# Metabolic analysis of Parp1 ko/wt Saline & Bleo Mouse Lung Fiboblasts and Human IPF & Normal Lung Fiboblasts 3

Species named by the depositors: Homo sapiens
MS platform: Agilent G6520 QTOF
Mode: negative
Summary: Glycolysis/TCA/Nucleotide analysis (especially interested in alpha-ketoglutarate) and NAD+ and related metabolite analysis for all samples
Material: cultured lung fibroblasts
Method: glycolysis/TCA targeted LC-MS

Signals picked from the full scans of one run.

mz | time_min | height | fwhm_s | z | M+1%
449.099 | 1.52 | 6.1e2 | 26 | - | -
341.003 | 1.52 | 5.0e2 | 8 | - | -
417.066 | 1.54 | 8.7e2 | 6 | - | -
325.017 | 1.54 | 6.4e2 | 9 | - | -
195.906 | 1.56 | 6.0e2 | 25 | - | -
1007.996 | 1.57 | 9.4e2 | 9 | - | -
174.991 | 1.59 | 8.5e2 | 15 | - | -
417.073 | 1.61 | 8.4e2 | 12 | - | -
269.244 | 1.62 | 8.6e2 | 8 | - | -
571.494 | 1.62 | 6.5e2 | 7 | - | -
469.942 | 1.62 | 5.5e2 | 11 | - | -
756.984 | 1.62 | 5.0e2 | 14 | - | -
336.322 | 1.64 | 6.5e2 | 7 | - | -
427.365 | 1.64 | 6.0e2 | 6 | - | -
340.994 | 1.64 | 5.0e2 | 6 | - | -
393.274 | 1.66 | 9.7e2 | 8 | - | -
262.057 | 1.66 | 7.6e2 | 8 | - | -
152.930 | 1.66 | 7.3e2 | 5 | - | -
158.081 | 1.66 | 6.1e2 | 7 | - | -
725.523 | 1.66 | 5.2e2 | 20 | - | -
968.996 | 1.66 | 5.0e2 | 22 | - | -
437.302 | 1.67 | 1.1e3 | 10 | - | -
404.307 | 1.67 | 9.7e2 | 8 | - | -
303.233 | 1.67 | 6.2e2 | 17 | - | -
461.343 | 1.69 | 6.5e2 | 12 | - | -
187.096 | 1.69 | 5.5e2 | 29 | - | -
112.985 | 1.69 | 5.0e2 | 15 | - | -
209.067 | 1.71 | 7.1e2 | 17 | - | -
286.101 | 1.71 | 5.8e2 | 24 | - | -
181.002 | 1.71 | 5.0e2 | 8 | - | -
183.007 | 1.74 | 6.5e2 | 8 | - | -
502.246 | 1.74 | 5.1e2 | 8 | - | -
177.040 | 1.77 | 1.0e3 | 47 | - | -
999.008 | 1.77 | 4.9e2 | 11 | - | -
197.807 | 1.79 | 1.0e3 | 28 | - | -
195.030 | 1.79 | 8.6e2 | 12 | - | -
339.033 | 1.79 | 7.1e2 | 9 | - | -
192.068 | 1.79 | 5.9e2 | 8 | - | -
607.384 | 1.79 | 5.3e2 | 7 | - | -
431.171 | 1.79 | 5.3e2 | 15 | - | -
132.867 | 1.79 | 4.9e2 | 11 | - | -
339.028 | 1.80 | 7.5e2 | 26 | - | -
162.837 | 1.80 | 6.1e2 | 12 | - | -
517.268 | 1.80 | 6.0e2 | 9 | - | -
663.346 | 1.80 | 5.4e2 | 7 | - | -
501.253 | 1.80 | 5.4e2 | 10 | - | -
664.341 | 1.80 | 5.0e2 | 8 | - | -
470.252 | 1.82 | 1.0e3 | 31 | 1 | 37
276.050 | 1.82 | 8.9e2 | 16 | - | -
661.369 | 1.82 | 8.6e2 | 21 | - | -
515.285 | 1.82 | 6.6e2 | 24 | - | -
502.252 | 1.82 | 6.4e2 | 13 | - | -
1063.025 | 1.82 | 6.1e2 | 14 | - | -
277.048 | 1.82 | 5.9e2 | 14 | - | -
501.264 | 1.82 | 5.5e2 | 19 | - | -
635.356 | 1.82 | 5.1e2 | 11 | - | -
689.357 | 1.82 | 4.9e2 | 9 | - | -
271.082 | 1.84 | 8.2e2 | 12 | - | -
199.804 | 1.84 | 7.7e2 | 12 | - | -
194.055 | 1.84 | 5.5e2 | 11 | - | -
424.095 | 1.84 | 5.1e2 | 12 | - | -
195.810 | 1.85 | 1.0e3 | 25 | - | -
174.955 | 1.85 | 6.8e2 | 14 | - | -
529.286 | 1.85 | 6.4e2 | 26 | - | -
437.109 | 1.85 | 4.8e2 | 9 | - | -
136.931 | 1.87 | 1.0e3 | 22 | - | -
232.923 | 1.87 | 8.2e2 | 20 | - | -
513.293 | 1.87 | 5.0e2 | 9 | - | -
503.264 | 1.89 | 6.1e2 | 11 | - | -
160.841 | 1.89 | 5.1e2 | 18 | - | -
211.061 | 1.89 | 4.9e2 | 9 | - | -
286.910 | 1.90 | 6.7e2 | 17 | - | -
116.072 | 1.90 | 6.0e2 | 25 | - | -
138.018 | 1.90 | 5.3e2 | 9 | - | -
279.231 | 1.90 | 4.8e2 | 6 | - | -
153.868 | 1.92 | 8.0e2 | 19 | - | -
269.244 | 1.94 | 5.2e2 | 14 | - | -
471.256 | 1.94 | 5.1e2 | 17 | - | -
192.957 | 1.95 | 6.5e2 | 22 | - | -
142.021 | 1.95 | 5.2e2 | 7 | - | -
705.562 | 1.97 | 9.5e2 | 22 | - | -
173.957 | 1.97 | 8.0e2 | 10 | - | -
621.315 | 1.99 | 7.0e2 | 17 | - | -
137.890 | 1.99 | 6.4e2 | 22 | - | -
683.579 | 2.00 | 1.1e3 | 7 | - | -
121.030 | 2.00 | 1.0e3 | 18 | - | -
659.539 | 2.00 | 7.8e2 | 8 | - | -
675.529 | 2.00 | 7.7e2 | 27 | - | -
728.608 | 2.00 | 6.7e2 | 25 | - | -
767.543 | 2.00 | 5.3e2 | 16 | - | -
351.230 | 2.02 | 1.1e3 | 27 | - | -
387.020 | 2.02 | 6.1e2 | 29 | - | -
1080.010 | 2.02 | 5.9e2 | 34 | - | -
367.229 | 2.02 | 5.7e2 | 6 | - | -
602.525 | 2.02 | 5.1e2 | 15 | - | -
909.057 | 2.02 | 5.0e2 | 39 | - | -
462.350 | 2.04 | 7.1e2 | 28 | - | -
629.554 | 2.04 | 7.0e2 | 26 | - | -
158.124 | 2.04 | 6.0e2 | 8 | - | -
624.573 | 2.04 | 5.3e2 | 26 | - | -
683.583 | 2.05 | 1.1e3 | 22 | - | -
628.558 | 2.07 | 7.6e2 | 26 | - | -
177.037 | 2.07 | 5.7e2 | 5 | - | -
388.817 | 2.07 | 5.1e2 | 18 | - | -
659.534 | 2.09 | 9.2e2 | 19 | - | -
438.303 | 2.09 | 8.8e2 | 18 | - | -
186.972 | 2.10 | 8.4e2 | 19 | - | -
394.278 | 2.10 | 8.0e2 | 25 | - | -
684.589 | 2.10 | 7.4e2 | 15 | - | -
112.986 | 2.10 | 5.8e2 | 11 | - | -
585.342 | 2.10 | 5.3e2 | 30 | - | -
362.288 | 2.10 | 5.2e2 | 16 | - | -
389.288 | 2.12 | 8.9e2 | 15 | - | -
409.300 | 2.12 | 6.8e2 | 14 | - | -
123.014 | 2.12 | 5.4e2 | 7 | - | -
345.009 | 2.12 | 5.3e2 | 16 | - | -
367.341 | 2.12 | 5.2e2 | 7 | - | -
380.997 | 2.12 | 5.0e2 | 14 | - | -
651.600 | 2.14 | 5.3e2 | 15 | - | -
699.570 | 2.14 | 4.8e2 | 15 | - | -
704.568 | 2.15 | 1.1e3 | 26 | - | -
281.249 | 2.15 | 1.1e3 | 20 | - | -
423.149 | 2.15 | 7.7e2 | 11 | - | -
269.245 | 2.15 | 7.6e2 | 23 | - | -
428.353 | 2.17 | 7.0e2 | 13 | - | -
422.158 | 2.17 | 5.7e2 | 9 | - | -
187.098 | 2.17 | 5.1e2 | 21 | - | -
132.900 | 2.19 | 5.5e2 | 5 | - | -
285.097 | 2.20 | 1.0e3 | 10 | - | -
158.126 | 2.20 | 7.2e2 | 19 | - | -
123.012 | 2.22 | 9.6e2 | 12 | - | -
445.196 | 2.22 | 9.2e2 | 11 | - | -
405.304 | 2.22 | 5.0e2 | 21 | - | -
445.204 | 2.24 | 8.5e2 | 27 | - | -
428.348 | 2.25 | 7.1e2 | 12 | - | -
130.088 | 2.25 | 6.1e2 | 37 | - | -
118.970 | 2.25 | 5.8e2 | 6 | - | -
623.569 | 2.27 | 9.4e2 | 11 | - | -
158.081 | 2.27 | 6.0e2 | 9 | - | -
390.822 | 2.27 | 4.9e2 | 25 | - | -
828.985 | 2.27 | 4.8e2 | 11 | - | -
223.129 | 2.29 | 6.7e2 | 14 | - | -
299.020 | 2.30 | 8.4e2 | 8 | - | -
347.007 | 2.30 | 6.6e2 | 12 | - | -
225.075 | 2.30 | 5.3e2 | 6 | - | -
595.539 | 2.32 | 6.4e2 | 21 | - | -
429.009 | 2.32 | 5.7e2 | 8 | - | -
189.008 | 2.33 | 6.2e2 | 26 | - | -
192.958 | 2.33 | 6.1e2 | 8 | - | -
298.045 | 2.35 | 8.5e2 | 15 | - | -
299.113 | 2.35 | 5.8e2 | 13 | - | -
707.993 | 2.37 | 5.2e2 | 22 | - | -
994.029 | 2.38 | 7.1e2 | 20 | - | -
386.819 | 2.38 | 5.8e2 | 18 | - | -
1010.025 | 2.38 | 5.7e2 | 25 | - | -
659.539 | 2.40 | 9.1e2 | 11 | 1 | 35
438.307 | 2.40 | 8.5e2 | 18 | - | -
709.939 | 2.40 | 7.8e2 | 52 | - | -
262.062 | 2.40 | 6.1e2 | 15 | - | -
705.570 | 2.40 | 5.9e2 | 4 | - | -
269.249 | 2.40 | 5.4e2 | 16 | - | -
627.560 | 2.40 | 5.2e2 | 12 | - | -
840.005 | 2.42 | 1.0e3 | 17 | - | -
303.233 | 2.42 | 9.3e2 | 13 | - | -
1006.977 | 2.42 | 8.4e2 | 26 | - | -
942.001 | 2.42 | 6.8e2 | 14 | - | -
883.002 | 2.42 | 5.1e2 | 22 | - | -
422.794 | 2.43 | 7.6e2 | 12 | - | -
329.091 | 2.43 | 5.6e2 | 7 | - | -
139.033 | 2.43 | 5.6e2 | 9 | - | -
392.828 | 2.45 | 9.5e2 | 7 | - | -
423.152 | 2.45 | 8.0e2 | 14 | - | -
424.789 | 2.47 | 8.6e2 | 12 | - | -
795.165 | 2.47 | 5.0e2 | 8 | - | -
426.788 | 2.48 | 1.1e3 | 9 | - | -
968.994 | 2.48 | 9.0e2 | 22 | - | -
924.047 | 2.48 | 6.9e2 | 17 | - | -
952.022 | 2.48 | 6.0e2 | 35 | - | -
962.998 | 2.48 | 6.0e2 | 40 | - | -
137.031 | 2.48 | 5.8e2 | 10 | - | -
155.010 | 2.48 | 5.4e2 | 7 | - | -
1015.985 | 2.48 | 5.3e2 | 51 | - | -
92.928 | 2.50 | 8.2e2 | 30 | - | -
885.983 | 2.50 | 6.6e2 | 20 | - | -
94.923 | 2.50 | 6.1e2 | 21 | - | -
882.993 | 2.50 | 6.0e2 | 19 | - | -
1005.014 | 2.50 | 5.8e2 | 48 | - | -
117.019 | 2.50 | 5.2e2 | 4 | - | -
120.139 | 2.50 | 5.2e2 | 19 | - | -
789.991 | 2.50 | 5.2e2 | 9 | - | -
1036.057 | 2.50 | 5.1e2 | 39 | - | -
609.947 | 2.50 | 5.1e2 | 24 | - | -
866.998 | 2.50 | 4.9e2 | 18 | - | -
607.000 | 2.50 | 4.8e2 | 19 | - | -
136.973 | 2.52 | 7.1e2 | 6 | - | -
503.964 | 2.52 | 6.0e2 | 13 | - | -
440.300 | 2.52 | 5.4e2 | 14 | - | -
386.831 | 2.52 | 4.9e2 | 7 | - | -
117.927 | 2.53 | 1.1e3 | 6 | - | -
724.486 | 2.53 | 6.7e2 | 5 | - | -
770.535 | 2.53 | 5.4e2 | 4 | - | -
118.929 | 2.53 | 5.2e2 | 9 | - | -
409.090 | 2.55 | 9.2e2 | 17 | - | -
395.096 | 2.55 | 8.4e2 | 9 | - | -
417.077 | 2.55 | 8.0e2 | 12 | - | -
357.119 | 2.55 | 6.9e2 | 6 | - | -
250.039 | 2.55 | 5.4e2 | 12 | - | -
137.890 | 2.57 | 8.9e2 | 42 | - | -
449.101 | 2.57 | 7.3e2 | 9 | - | -
756.987 | 2.57 | 7.0e2 | 18 | - | -
183.003 | 2.58 | 1.1e3 | 8 | - | -
1034.991 | 2.58 | 9.6e2 | 12 | - | -
362.291 | 2.60 | 6.1e2 | 5 | - | -
153.865 | 2.60 | 6.1e2 | 5 | - | -
236.177 | 2.60 | 5.3e2 | 11 | - | -
199.167 | 2.62 | 6.8e2 | 27 | - | -
158.084 | 2.62 | 5.9e2 | 7 | - | -
322.967 | 2.62 | 4.9e2 | 7 | - | -
269.245 | 2.63 | 7.6e2 | 8 | - | -
195.810 | 2.63 | 5.8e2 | 41 | - | -
153.868 | 2.63 | 5.5e2 | 12 | - | -
469.945 | 2.65 | 7.5e2 | 26 | - | -
263.050 | 2.67 | 8.4e2 | 6 | - | -
426.358 | 2.67 | 6.4e2 | 11 | - | -
435.082 | 2.67 | 5.8e2 | 16 | - | -
253.214 | 2.68 | 9.4e2 | 10 | - | -
195.903 | 2.68 | 4.9e2 | 18 | - | -
197.806 | 2.70 | 7.2e2 | 21 | - | -
305.080 | 2.70 | 5.0e2 | 11 | - | -
347.008 | 2.72 | 7.5e2 | 6 | - | -
135.039 | 2.72 | 6.6e2 | 14 | - | -
249.973 | 2.72 | 6.0e2 | 11 | - | -
248.040 | 2.73 | 9.2e2 | 6 | - | -
340.991 | 2.73 | 7.7e2 | 9 | - | -
121.036 | 2.75 | 1.0e3 | 5 | - | -
593.974 | 2.75 | 8.8e2 | 26 | - | -
303.231 | 2.75 | 7.3e2 | 37 | - | -
117.018 | 2.75 | 6.8e2 | 4 | - | -
935.964 | 2.75 | 6.0e2 | 6 | - | -
882.990 | 2.75 | 5.7e2 | 11 | - | -
345.007 | 2.75 | 5.5e2 | 7 | - | -
130.088 | 2.77 | 7.0e2 | 78 | - | -
703.555 | 2.77 | 5.8e2 | 5 | - | -
201.036 | 2.77 | 5.7e2 | 6 | - | -
316.058 | 2.77 | 5.2e2 | 7 | - | -
157.084 | 2.78 | 5.3e2 | 11 | - | -
195.030 | 2.80 | 6.5e2 | 22 | - | -
250.038 | 2.82 | 5.0e2 | 9 | - | -
176.043 | 2.85 | 9.4e2 | 14 | - | -
375.132 | 2.85 | 9.1e2 | 25 | - | -
269.243 | 2.85 | 8.6e2 | 8 | - | -
116.073 | 2.85 | 5.2e2 | 21 | - | -
150.932 | 2.87 | 1.0e3 | 6 | - | -
1034.990 | 2.87 | 8.5e2 | 162 | - | -
330.919 | 2.87 | 5.4e2 | 17 | - | -
181.000 | 2.87 | 5.2e2 | 11 | - | -
208.933 | 2.88 | 1.1e3 | 60 | - | -
316.062 | 2.88 | 7.7e2 | 20 | - | -
293.175 | 2.88 | 5.8e2 | 15 | - | -
387.016 | 2.88 | 5.2e2 | 11 | - | -
242.217 | 2.90 | 7.6e2 | 10 | - | -
225.079 | 2.90 | 6.5e2 | 19 | - | -
858.982 | 2.90 | 5.9e2 | 8 | - | -
192.956 | 2.90 | 5.5e2 | 25 | - | -
286.103 | 2.91 | 7.4e2 | 15 | - | -
255.091 | 2.91 | 4.9e2 | 4 | - | -
287.055 | 2.93 | 1.1e3 | 22 | - | -
274.051 | 2.93 | 1.1e3 | 41 | - | -
210.931 | 2.93 | 7.8e2 | 45 | - | -
318.055 | 2.93 | 5.0e2 | 10 | - | -
1008.009 | 2.96 | 9.9e2 | 14 | - | -
174.990 | 2.96 | 7.9e2 | 27 | - | -
757.978 | 2.96 | 6.0e2 | 15 | - | -
985.002 | 2.96 | 5.7e2 | 13 | - | -
725.507 | 2.96 | 5.6e2 | 12 | - | -
709.945 | 3.03 | 5.5e2 | 9 | - | -
177.038 | 3.05 | 6.0e2 | 10 | - | -
138.020 | 3.06 | 5.4e2 | 22 | - | -
329.092 | 3.06 | 5.3e2 | 23 | - | -
269.247 | 3.08 | 1.0e3 | 71 | - | -
305.248 | 3.08 | 9.9e2 | 17 | - | -
1031.015 | 3.08 | 9.9e2 | 105 | - | -
345.012 | 3.08 | 9.3e2 | 7 | - | -
828.985 | 3.08 | 7.8e2 | 59 | - | -
709.935 | 3.08 | 7.7e2 | 8 | - | -
481.960 | 3.08 | 7.3e2 | 7 | - | -
994.027 | 3.08 | 7.3e2 | 74 | - | -
968.998 | 3.08 | 6.8e2 | 21 | - | -
1078.122 | 3.08 | 5.5e2 | 11 | - | -
429.004 | 3.08 | 5.5e2 | 14 | - | -
1006.973 | 3.08 | 5.5e2 | 19 | - | -
952.013 | 3.08 | 5.1e2 | 8 | - | -
197.062 | 3.08 | 4.9e2 | 11 | - | -
347.008 | 3.10 | 8.0e2 | 20 | - | -
757.987 | 3.10 | 7.6e2 | 6 | - | -
380.992 | 3.10 | 5.9e2 | 28 | - | -
858.975 | 3.10 | 5.8e2 | 36 | - | -
197.808 | 3.10 | 4.8e2 | 12 | - | -
345.084 | 3.11 | 8.1e2 | 12 | - | -
435.080 | 3.11 | 6.6e2 | 13 | - | -
347.089 | 3.11 | 5.0e2 | 8 | - | -
246.047 | 3.13 | 9.4e2 | 6 | - | -
435.086 | 3.15 | 8.0e2 | 26 | - | -
1036.065 | 3.15 | 5.9e2 | 20 | - | -
181.003 | 3.15 | 5.0e2 | 15 | - | -
298.999 | 3.16 | 8.9e2 | 17 | - | -
228.203 | 3.16 | 5.3e2 | 7 | - | -
293.177 | 3.18 | 7.4e2 | 13 | - | -
225.081 | 3.20 | 5.6e2 | 12 | - | -
246.050 | 3.21 | 8.1e2 | 7 | - | -
262.061 | 3.21 | 7.3e2 | 19 | - | -
201.032 | 3.21 | 6.7e2 | 9 | - | -
195.035 | 3.23 | 5.3e2 | 13 | - | -
424.226 | 3.26 | 8.3e2 | 8 | - | -
413.231 | 3.26 | 6.3e2 | 19 | - | -
479.180 | 3.26 | 5.8e2 | 10 | - | -
982.350 | 3.26 | 5.0e2 | 7 | - | -
150.936 | 3.30 | 7.7e2 | 13 | - | -
199.168 | 3.30 | 7.6e2 | 35 | - | -
593.982 | 3.30 | 5.3e2 | 16 | - | -
347.005 | 3.30 | 5.3e2 | 6 | - | -
225.077 | 3.31 | 7.1e2 | 36 | - | -
271.086 | 3.33 | 9.7e2 | 19 | - | -
417.072 | 3.35 | 1.0e3 | 73 | - | -
250.040 | 3.35 | 6.2e2 | 8 | - | -
357.926 | 3.36 | 4.9e2 | 5 | - | -
250.037 | 3.40 | 7.4e2 | 11 | - | -
423.089 | 3.40 | 5.4e2 | 15 | - | -
177.042 | 3.41 | 8.3e2 | 23 | - | -
709.942 | 3.41 | 6.1e2 | 25 | - | -
185.152 | 3.41 | 5.8e2 | 24 | - | -
293.178 | 3.45 | 1.1e3 | 14 | - | -
469.944 | 3.45 | 6.4e2 | 49 | - | -
960.977 | 3.45 | 5.8e2 | 19 | - | -
195.810 | 3.45 | 5.8e2 | 32 | - | -
132.899 | 3.46 | 9.6e2 | 22 | - | -
225.080 | 3.48 | 5.4e2 | 6 | - | -
181.000 | 3.48 | 5.1e2 | 9 | - | -
449.097 | 3.49 | 6.3e2 | 57 | - | -
174.991 | 3.51 | 9.8e2 | 35 | - | -
286.103 | 3.51 | 6.1e2 | 43 | - | -
340.990 | 3.51 | 6.0e2 | 11 | - | -
158.125 | 3.51 | 5.0e2 | 31 | - | -
427.122 | 3.53 | 8.6e2 | 17 | - | -
435.082 | 3.53 | 8.5e2 | 18 | - | -
197.807 | 3.53 | 7.0e2 | 36 | - | -
187.097 | 3.53 | 6.3e2 | 47 | - | -
345.089 | 3.54 | 7.5e2 | 28 | - | -
311.171 | 3.54 | 7.3e2 | 11 | - | -
725.509 | 3.54 | 6.5e2 | 14 | - | -
305.018 | 3.56 | 9.0e2 | 28 | - | -
959.224 | 3.56 | 6.3e2 | 6 | - | -
380.989 | 3.56 | 5.4e2 | 17 | - | -
692.970 | 3.56 | 5.3e2 | 25 | - | -
201.036 | 3.56 | 4.9e2 | 8 | - | -
113.020 | 3.58 | 8.5e2 | 28 | - | -
305.014 | 3.58 | 8.3e2 | 7 | - | -
112.986 | 3.58 | 5.8e2 | 12 | - | -
208.936 | 3.59 | 6.4e2 | 8 | - | -
935.964 | 3.63 | 5.3e2 | 11 | - | -
149.042 | 3.63 | 5.2e2 | 14 | - | -
423.092 | 3.64 | 6.7e2 | 21 | - | -
709.939 | 3.68 | 6.4e2 | 20 | - | -
276.049 | 3.69 | 6.5e2 | 7 | - | -
115.039 | 3.69 | 5.3e2 | 23 | - | -
984.989 | 3.69 | 5.0e2 | 14 | - | -
299.003 | 3.71 | 1.0e3 | 12 | - | -
150.936 | 3.71 | 7.4e2 | 12 | - | -
942.002 | 3.71 | 5.6e2 | 25 | - | -
422.226 | 3.74 | 6.2e2 | 19 | - | -
367.356 | 3.74 | 5.7e2 | 18 | - | -
429.122 | 3.76 | 9.6e2 | 30 | - | -
345.085 | 3.76 | 7.1e2 | 8 | - | -
316.063 | 3.76 | 6.9e2 | 17 | - | -
345.018 | 3.78 | 5.7e2 | 10 | - | -
387.015 | 3.78 | 5.6e2 | 21 | - | -
305.017 | 3.79 | 1.1e3 | 4 | - | -
1040.313 | 3.79 | 7.1e2 | 5 | - | -
211.070 | 3.79 | 6.2e2 | 4 | - | -
89.024 | 3.81 | 9.3e2 | 32 | - | -
223.021 | 3.81 | 8.6e2 | 25 | - | -
340.996 | 3.81 | 6.0e2 | 17 | - | -
245.185 | 3.81 | 5.7e2 | 10 | - | -
960.974 | 3.81 | 5.1e2 | 13 | - | -
195.029 | 3.83 | 6.7e2 | 7 | - | -
858.973 | 3.83 | 6.1e2 | 128 | - | -
142.020 | 3.83 | 5.6e2 | 17 | - | -
174.987 | 3.84 | 6.8e2 | 8 | - | -
129.088 | 3.86 | 7.5e2 | 7 | - | -
195.812 | 3.86 | 5.2e2 | 6 | - | -
828.993 | 3.88 | 7.2e2 | 7 | - | -
593.977 | 3.88 | 7.0e2 | 31 | - | -
582.958 | 3.88 | 5.2e2 | 21 | - | -
299.002 | 3.91 | 7.6e2 | 8 | - | -
417.067 | 3.91 | 7.4e2 | 6 | - | -
250.041 | 3.91 | 6.6e2 | 41 | - | -
152.931 | 3.93 | 8.2e2 | 45 | - | -
297.151 | 3.93 | 7.3e2 | 20 | - | -
724.981 | 3.93 | 5.5e2 | 8 | - | -
279.231 | 3.93 | 4.9e2 | 14 | - | -
